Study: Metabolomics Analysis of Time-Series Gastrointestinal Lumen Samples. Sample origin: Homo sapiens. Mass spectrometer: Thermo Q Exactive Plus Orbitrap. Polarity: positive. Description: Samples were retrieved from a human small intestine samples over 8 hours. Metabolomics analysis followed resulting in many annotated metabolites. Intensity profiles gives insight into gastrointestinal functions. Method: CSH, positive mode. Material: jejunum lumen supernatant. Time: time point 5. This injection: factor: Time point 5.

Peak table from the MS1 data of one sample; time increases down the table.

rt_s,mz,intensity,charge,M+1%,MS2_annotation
210,279.1601,3.0e6,1,17,
210,429.2416,2.7e6,1,27,
210,422.3278,1.7e6,1,31,C25H44NO4+
210,167.0343,8.4e5,-,-,C8H7O4+
211,803.5463,1.7e7,1,51,
211,610.4337,1.3e6,1,37,C34H60NO8+
211,450.3590,1.2e6,1,30,
211,798.5913,1.1e6,1,56,
212,371.3169,2.4e6,1,23,Di(2-ethylhexyl) adipate; C22H42O4 [M+H]+
212,416.3748,1.9e6,1,25,
212,393.2993,1.4e6,1,21,
214,636.4625,2.4e6,1,40,C33H67NO8P+
214,360.3272,2.0e6,1,26,C24H42NO+
220,368.4263,7.2e6,1,26,
221,597.4147,8.4e5,1,40,
225,504.3618,2.3e6,1,30,
225,546.4089,1.9e6,1,35,
225,560.4248,1.7e6,1,39,
225,476.3305,1.6e6,1,38,
225,459.3038,1.3e6,1,28,
225,697.6608,7.8e5,1,50,
225,338.3429,1.2e7,1,25,C22H44NO+
225,360.3248,5.6e6,1,22,
225,383.4009,1.4e6,1,32,
227,429.2417,8.7e5,1,26,
228,141.0009,4.9e6,-,-,
232,141.0009,4.9e6,-,-,
234,441.2991,1.2e6,1,25,
235,419.3171,1.1e6,-,-,
238,141.0009,4.9e6,-,-,
242,939.5998,1.5e6,1,61,
242,955.5737,9.6e5,1,53,
242,934.6443,9.1e5,1,57,
244,149.0239,1.3e6,-,-,C8H5O3+
244,599.4306,2.3e6,1,39,
244,397.3843,1.2e6,1,28,
244,594.4750,9.7e5,1,32,
245,388.3587,2.1e6,1,27,C26H46NO+
247,149.0239,1.3e6,-,-,C8H5O3+
255,149.0239,1.3e6,-,-,C8H5O3+
